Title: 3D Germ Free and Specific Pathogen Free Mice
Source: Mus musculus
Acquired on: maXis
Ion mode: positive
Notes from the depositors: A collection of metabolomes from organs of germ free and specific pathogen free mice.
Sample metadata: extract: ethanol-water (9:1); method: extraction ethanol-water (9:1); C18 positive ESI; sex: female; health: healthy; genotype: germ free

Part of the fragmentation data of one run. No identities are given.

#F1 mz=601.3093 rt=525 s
81.078 -> 13
179.070 -> 41
259.032 -> 28
260.044 -> 12
263.039 -> 12
284.173 -> 12
315.095 -> 58
341.058 -> 12
343.131 -> 12
443.186 -> 16
471.174 -> 14
499.240 -> 28
512.685 -> 12
527.230 -> 12
527.242 -> 20
545.249 -> 19
586.607 -> 14
601.312 -> 100

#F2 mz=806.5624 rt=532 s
146.987 -> 20
166.072 -> 12
183.983 -> 11
184.076 -> 100
184.109 -> 11
185.082 -> 10
186.081 -> 10
293.211 -> 11
413.247 -> 11
455.236 -> 10
473.336 -> 10
537.395 -> 25
538.620 -> 10
601.511 -> 12
623.496 -> 12
747.490 -> 13
790.466 -> 13
806.560 -> 13

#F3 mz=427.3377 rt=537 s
109.105 -> 17
110.110 -> 13
111.115 -> 13
122.113 -> 18
131.000 -> 13
135.124 -> 14
137.900 -> 16
141.069 -> 15
149.103 -> 13
159.050 -> 13
179.180 -> 13
181.085 -> 13
254.917 -> 14
309.207 -> 16
324.322 -> 20
371.338 -> 14
385.279 -> 13
427.337 -> 100

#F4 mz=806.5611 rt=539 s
86.103 -> 13
125.003 -> 13
146.984 -> 13
184.076 -> 100
203.071 -> 13
246.838 -> 14
267.097 -> 18
270.310 -> 16
339.287 -> 13
380.813 -> 13
467.326 -> 13
504.330 -> 13
537.395 -> 14
538.394 -> 20
601.496 -> 14
623.499 -> 19
747.498 -> 20
796.474 -> 17

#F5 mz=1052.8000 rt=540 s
137.119 -> 5
249.073 -> 3
349.238 -> 3
363.242 -> 4
441.301 -> 4
479.327 -> 5
522.417 -> 3
533.070 -> 4
536.394 -> 4
537.393 -> 100
538.398 -> 35
538.502 -> 5
539.392 -> 11
540.382 -> 5
540.416 -> 4
554.316 -> 4
639.153 -> 4
780.532 -> 5

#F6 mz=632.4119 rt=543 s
118.092 -> 13
124.089 -> 13
251.096 -> 17
269.105 -> 13
293.211 -> 13
321.246 -> 13
348.313 -> 15
375.167 -> 13
408.161 -> 17
410.297 -> 13
458.324 -> 14
460.267 -> 15
520.288 -> 24
572.390 -> 43
573.384 -> 17
629.406 -> 18
630.394 -> 22
632.409 -> 100

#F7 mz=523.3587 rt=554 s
95.091 -> 14
107.055 -> 13
109.076 -> 16
125.087 -> 16
130.087 -> 14
151.112 -> 14
176.030 -> 14
204.180 -> 14
213.117 -> 17
214.114 -> 16
276.142 -> 16
309.130 -> 14
343.209 -> 14
345.910 -> 15
367.346 -> 14
479.349 -> 13
521.363 -> 19
523.354 -> 100

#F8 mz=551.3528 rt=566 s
122.078 -> 15
151.115 -> 14
167.079 -> 22
185.083 -> 33
203.028 -> 15
206.121 -> 16
250.147 -> 13
251.100 -> 15
298.341 -> 14
318.049 -> 13
321.234 -> 17
385.216 -> 17
439.226 -> 20
465.266 -> 17
481.309 -> 14
548.407 -> 15
549.358 -> 20
551.356 -> 100

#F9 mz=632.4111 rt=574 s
124.056 -> 12
129.078 -> 13
166.082 -> 12
169.044 -> 14
181.087 -> 12
211.076 -> 15
211.103 -> 20
244.133 -> 15
262.145 -> 17
293.170 -> 14
295.318 -> 13
308.155 -> 28
334.155 -> 12
398.270 -> 14
427.308 -> 19
446.734 -> 14
572.389 -> 23
632.408 -> 100

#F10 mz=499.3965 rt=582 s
116.074 -> 10
149.101 -> 11
160.067 -> 10
163.094 -> 11
184.887 -> 10
207.176 -> 10
231.101 -> 13
234.940 -> 10
242.281 -> 13
271.042 -> 10
284.822 -> 11
331.222 -> 11
332.225 -> 10
358.139 -> 15
377.202 -> 9
427.230 -> 10
497.274 -> 10
499.395 -> 100

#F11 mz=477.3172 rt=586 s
62.011 -> 8
127.080 -> 8
153.060 -> 28
163.147 -> 11
193.043 -> 8
208.135 -> 10
237.147 -> 9
253.075 -> 8
254.207 -> 8
276.109 -> 8
301.168 -> 9
311.303 -> 9
361.192 -> 8
365.192 -> 37
419.288 -> 8
441.143 -> 8
475.340 -> 10
477.316 -> 100

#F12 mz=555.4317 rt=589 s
107.057 -> 20
181.128 -> 15
190.124 -> 32
193.128 -> 17
208.133 -> 59
218.121 -> 17
234.115 -> 15
236.128 -> 67
237.129 -> 36
252.123 -> 21
253.129 -> 15
254.139 -> 100
254.178 -> 17
303.155 -> 26
386.228 -> 16
446.243 -> 13
498.353 -> 14
499.354 -> 13

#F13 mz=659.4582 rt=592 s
269.154 -> 6
333.135 -> 6
353.207 -> 8
357.260 -> 6
381.216 -> 6
417.273 -> 11
443.314 -> 6
445.265 -> 9
495.256 -> 10
547.328 -> 13
548.334 -> 10
551.328 -> 8
577.450 -> 7
578.456 -> 7
598.438 -> 6
599.441 -> 25
600.442 -> 9
659.462 -> 100

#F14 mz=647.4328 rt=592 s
116.089 -> 12
188.146 -> 14
193.170 -> 11
221.069 -> 12
280.150 -> 16
284.817 -> 12
378.303 -> 12
413.270 -> 24
474.292 -> 11
525.416 -> 12
533.284 -> 15
534.298 -> 12
584.387 -> 13
586.403 -> 46
587.431 -> 14
644.412 -> 31
645.418 -> 20
647.433 -> 100

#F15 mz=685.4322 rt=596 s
87.053 -> 14
144.081 -> 5
184.074 -> 5
233.176 -> 6
292.201 -> 6
293.210 -> 5
295.149 -> 8
296.272 -> 5
311.101 -> 5
346.246 -> 7
395.230 -> 5
413.261 -> 9
414.273 -> 9
429.139 -> 5
477.236 -> 7
478.314 -> 9
683.432 -> 7
685.433 -> 100

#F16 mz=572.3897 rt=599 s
109.105 -> 16
124.124 -> 15
149.062 -> 15
187.918 -> 15
202.123 -> 17
225.077 -> 18
248.129 -> 27
249.131 -> 34
266.140 -> 26
330.188 -> 17
400.249 -> 22
428.344 -> 14
460.267 -> 48
461.275 -> 14
465.322 -> 18
512.366 -> 47
569.425 -> 20
572.390 -> 100

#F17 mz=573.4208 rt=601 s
85.107 -> 16
120.092 -> 15
121.072 -> 18
148.994 -> 16
169.095 -> 15
193.087 -> 17
223.101 -> 36
248.113 -> 22
304.215 -> 16
319.160 -> 17
331.176 -> 15
349.238 -> 16
360.222 -> 17
418.336 -> 15
461.299 -> 78
462.293 -> 17
571.412 -> 22
573.421 -> 100

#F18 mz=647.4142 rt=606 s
123.147 -> 11
134.112 -> 12
179.113 -> 10
224.168 -> 13
283.276 -> 10
285.143 -> 10
368.696 -> 11
384.082 -> 13
389.363 -> 12
405.091 -> 11
417.199 -> 12
456.207 -> 11
479.458 -> 11
507.844 -> 16
587.388 -> 20
644.567 -> 11
645.489 -> 100
647.423 -> 35

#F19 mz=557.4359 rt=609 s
132.105 -> 4
153.061 -> 6
187.055 -> 6
233.091 -> 6
253.057 -> 5
295.202 -> 5
311.125 -> 6
329.102 -> 5
352.205 -> 4
369.196 -> 5
406.060 -> 5
415.313 -> 6
471.340 -> 5
520.379 -> 6
523.926 -> 4
538.099 -> 4
554.396 -> 5
557.436 -> 100

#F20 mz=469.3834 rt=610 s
85.072 -> 6
161.104 -> 8
162.911 -> 5
199.085 -> 4
242.938 -> 6
261.256 -> 6
270.313 -> 6
301.192 -> 6
309.200 -> 4
345.233 -> 5
363.345 -> 5
371.158 -> 4
387.009 -> 6
405.375 -> 7
451.431 -> 5
467.275 -> 7
467.373 -> 4
469.385 -> 100

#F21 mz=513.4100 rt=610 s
107.092 -> 7
180.879 -> 7
184.889 -> 7
189.888 -> 7
221.083 -> 8
239.139 -> 7
256.263 -> 7
260.126 -> 6
284.281 -> 7
353.235 -> 7
364.805 -> 6
387.362 -> 8
391.748 -> 7
475.310 -> 6
483.715 -> 7
499.453 -> 6
511.484 -> 6
513.412 -> 100

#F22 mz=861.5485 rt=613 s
415.173 -> 95
416.170 -> 19
471.235 -> 66
472.238 -> 56
527.301 -> 100
528.300 -> 42
563.225 -> 33
581.237 -> 16
582.238 -> 13
583.357 -> 16
619.294 -> 23
637.301 -> 13
638.304 -> 15
675.356 -> 14
676.350 -> 18
693.372 -> 11
731.416 -> 16
861.550 -> 22

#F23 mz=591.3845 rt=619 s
89.065 -> 15
149.062 -> 19
211.065 -> 21
213.078 -> 23
230.117 -> 16
236.117 -> 15
261.111 -> 14
268.124 -> 14
421.255 -> 16
479.260 -> 23
481.269 -> 21
531.359 -> 19
532.357 -> 15
534.385 -> 14
544.513 -> 14
589.431 -> 15
589.465 -> 19
591.389 -> 100

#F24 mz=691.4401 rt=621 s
101.106 -> 12
205.090 -> 17
233.091 -> 13
251.091 -> 24
269.104 -> 16
273.269 -> 12
375.329 -> 13
516.331 -> 13
576.358 -> 15
628.460 -> 14
629.440 -> 13
629.475 -> 14
632.452 -> 15
632.554 -> 14
688.476 -> 100
688.577 -> 14
689.475 -> 67
691.445 -> 76

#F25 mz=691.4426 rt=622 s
184.075 -> 14
190.912 -> 12
233.085 -> 10
251.097 -> 11
253.107 -> 14
262.142 -> 12
269.102 -> 11
308.150 -> 17
325.169 -> 22
516.337 -> 10
579.297 -> 13
580.308 -> 16
628.458 -> 15
629.456 -> 10
688.477 -> 100
689.478 -> 57
689.548 -> 12
691.444 -> 51

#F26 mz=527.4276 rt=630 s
90.986 -> 9
133.092 -> 9
184.887 -> 8
189.070 -> 9
234.100 -> 8
247.132 -> 10
348.213 -> 8
357.236 -> 8
402.251 -> 8
436.259 -> 8
458.942 -> 9
480.887 -> 9
512.262 -> 9
525.302 -> 11
525.346 -> 10
525.417 -> 16
525.625 -> 9
527.427 -> 100

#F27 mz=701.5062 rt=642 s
87.051 -> 13
117.098 -> 15
156.108 -> 14
157.125 -> 14
205.127 -> 13
265.116 -> 12
285.804 -> 13
301.209 -> 12
327.222 -> 13
416.237 -> 12
459.317 -> 12
590.359 -> 14
698.434 -> 15
698.476 -> 12
698.951 -> 14
699.450 -> 13
699.600 -> 12
701.509 -> 100

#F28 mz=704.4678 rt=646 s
80.958 -> 36
99.088 -> 99
115.081 -> 33
157.125 -> 100
206.146 -> 39
216.175 -> 35
273.213 -> 53
274.202 -> 35
321.284 -> 36
354.915 -> 33
385.256 -> 36
430.965 -> 36
431.089 -> 37
473.427 -> 36
701.515 -> 99
702.020 -> 33
702.503 -> 65
704.471 -> 72

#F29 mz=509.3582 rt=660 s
135.011 -> 14
182.095 -> 13
205.166 -> 12
207.024 -> 12
243.124 -> 14
271.111 -> 12
285.113 -> 28
326.205 -> 12
341.238 -> 11
381.294 -> 12
397.233 -> 34
398.232 -> 15
399.254 -> 12
447.449 -> 14
455.232 -> 12
463.349 -> 13
507.301 -> 13
509.358 -> 100

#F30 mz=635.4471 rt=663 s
117.096 -> 10
195.186 -> 7
235.129 -> 7
238.253 -> 7
250.253 -> 16
251.272 -> 8
265.273 -> 8
283.278 -> 7
344.245 -> 7
371.155 -> 14
445.466 -> 7
521.309 -> 11
523.323 -> 11
525.366 -> 7
580.395 -> 9
632.404 -> 10
633.426 -> 32
635.445 -> 100

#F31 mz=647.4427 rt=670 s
158.990 -> 13
173.102 -> 12
175.043 -> 15
190.125 -> 18
195.114 -> 12
208.893 -> 12
229.111 -> 13
245.111 -> 12
276.165 -> 16
286.147 -> 28
350.157 -> 28
378.232 -> 14
462.277 -> 13
477.362 -> 13
535.321 -> 19
645.491 -> 31
645.526 -> 14
647.439 -> 100

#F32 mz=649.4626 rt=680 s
80.958 -> 8
177.055 -> 7
191.032 -> 7
194.131 -> 9
196.084 -> 7
213.079 -> 30
222.158 -> 8
535.316 -> 8
535.328 -> 9
537.333 -> 14
538.331 -> 8
567.925 -> 7
583.137 -> 8
585.400 -> 10
589.449 -> 10
647.336 -> 11
647.443 -> 58
649.463 -> 100

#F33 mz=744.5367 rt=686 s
86.041 -> 12
105.063 -> 14
200.124 -> 16
216.944 -> 12
253.886 -> 13
258.161 -> 14
269.097 -> 17
308.154 -> 14
333.211 -> 12
341.271 -> 13
510.325 -> 13
572.397 -> 20
603.520 -> 16
684.513 -> 34
685.534 -> 13
687.470 -> 15
742.522 -> 26
744.535 -> 100

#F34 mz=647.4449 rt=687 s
165.059 -> 10
193.074 -> 11
211.064 -> 27
226.083 -> 9
226.955 -> 16
293.242 -> 9
309.980 -> 9
316.990 -> 9
319.181 -> 10
362.166 -> 17
414.337 -> 10
511.214 -> 9
536.340 -> 17
559.364 -> 9
587.422 -> 21
625.283 -> 9
630.469 -> 12
647.446 -> 100

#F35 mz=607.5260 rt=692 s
87.050 -> 18
107.974 -> 16
148.986 -> 25
186.140 -> 13
208.144 -> 13
215.107 -> 14
225.148 -> 18
282.313 -> 82
283.274 -> 18
333.174 -> 13
351.213 -> 13
385.275 -> 14
389.281 -> 14
520.575 -> 22
604.405 -> 16
605.399 -> 23
605.458 -> 16
607.525 -> 100

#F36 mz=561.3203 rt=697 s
80.954 -> 14
82.955 -> 14
149.137 -> 17
179.185 -> 15
184.897 -> 16
196.873 -> 14
221.039 -> 15
236.184 -> 17
271.135 -> 13
377.272 -> 14
411.263 -> 15
516.308 -> 15
548.263 -> 16
559.376 -> 44
559.412 -> 18
559.426 -> 17
559.514 -> 56
561.319 -> 100

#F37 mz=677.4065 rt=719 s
118.025 -> 15
216.924 -> 16
310.200 -> 12
335.199 -> 13
337.236 -> 12
381.178 -> 13
395.245 -> 12
447.104 -> 13
483.103 -> 17
511.376 -> 12
550.080 -> 13
607.385 -> 21
618.324 -> 12
631.417 -> 13
634.763 -> 15
674.403 -> 13
675.573 -> 16
677.409 -> 100

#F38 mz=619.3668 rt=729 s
130.164 -> 13
148.989 -> 13
190.016 -> 12
227.148 -> 15
241.218 -> 15
262.249 -> 13
271.013 -> 15
282.824 -> 12
289.262 -> 13
292.894 -> 15
393.264 -> 14
475.366 -> 15
511.556 -> 15
556.068 -> 14
616.585 -> 25
617.385 -> 14
617.459 -> 13
619.363 -> 100

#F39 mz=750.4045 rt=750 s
87.052 -> 7
148.982 -> 7
158.971 -> 8
226.952 -> 8
258.161 -> 6
299.168 -> 7
547.397 -> 8
636.492 -> 6
704.824 -> 7
709.379 -> 100
709.460 -> 7
710.379 -> 56
711.377 -> 68
711.473 -> 7
712.384 -> 7
717.914 -> 6
747.482 -> 11
748.481 -> 9

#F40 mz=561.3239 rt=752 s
135.011 -> 12
147.032 -> 12
158.967 -> 12
163.010 -> 10
175.043 -> 13
217.099 -> 12
223.005 -> 11
233.054 -> 11
282.280 -> 11
329.173 -> 12
355.221 -> 12
370.266 -> 10
515.312 -> 11
556.152 -> 11
559.379 -> 48
559.513 -> 41
559.577 -> 11
561.323 -> 100

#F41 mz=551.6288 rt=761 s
158.966 -> 21
159.123 -> 24
164.980 -> 27
193.026 -> 24
218.964 -> 25
226.947 -> 22
265.077 -> 31
298.985 -> 22
325.032 -> 22
327.237 -> 22
345.246 -> 27
361.257 -> 22
399.168 -> 29
399.224 -> 21
414.034 -> 27
443.321 -> 25
450.904 -> 23
551.631 -> 100

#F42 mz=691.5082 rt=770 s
117.100 -> 23
124.036 -> 21
145.087 -> 18
159.050 -> 18
215.130 -> 18
229.151 -> 22
300.224 -> 24
385.049 -> 20
388.180 -> 18
421.298 -> 23
548.180 -> 18
579.376 -> 29
580.393 -> 23
585.400 -> 19
654.914 -> 18
689.498 -> 50
689.593 -> 20
691.509 -> 100

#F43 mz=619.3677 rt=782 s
98.926 -> 15
171.016 -> 14
176.066 -> 14
271.052 -> 16
274.885 -> 20
282.317 -> 17
288.047 -> 17
295.121 -> 14
296.988 -> 14
336.985 -> 15
346.957 -> 15
482.051 -> 16
496.544 -> 14
517.314 -> 14
530.399 -> 16
560.705 -> 16
617.526 -> 18
619.362 -> 100

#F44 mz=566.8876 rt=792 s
90.987 -> 28
104.017 -> 12
135.007 -> 9
137.137 -> 14
158.969 -> 69
190.099 -> 16
218.928 -> 9
226.065 -> 11
226.953 -> 100
226.985 -> 11
284.972 -> 11
320.867 -> 27
369.899 -> 12
385.194 -> 11
442.108 -> 10
556.533 -> 13
564.122 -> 11
565.275 -> 15

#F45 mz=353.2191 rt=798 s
46.070 -> 10
123.101 -> 9
124.094 -> 21
131.011 -> 8
148.091 -> 100
148.126 -> 8
149.097 -> 20
150.078 -> 10
163.144 -> 9
165.044 -> 8
189.119 -> 14
193.955 -> 8
229.102 -> 8
230.033 -> 8
230.142 -> 56
231.148 -> 12
232.142 -> 9
338.153 -> 8

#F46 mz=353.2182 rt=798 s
107.068 -> 8
124.089 -> 15
124.111 -> 11
125.094 -> 8
125.911 -> 9
148.091 -> 79
149.085 -> 10
167.001 -> 8
171.016 -> 10
172.091 -> 10
215.124 -> 10
230.141 -> 100
231.139 -> 21
233.902 -> 9
239.016 -> 11
254.149 -> 8
279.123 -> 11
298.129 -> 15
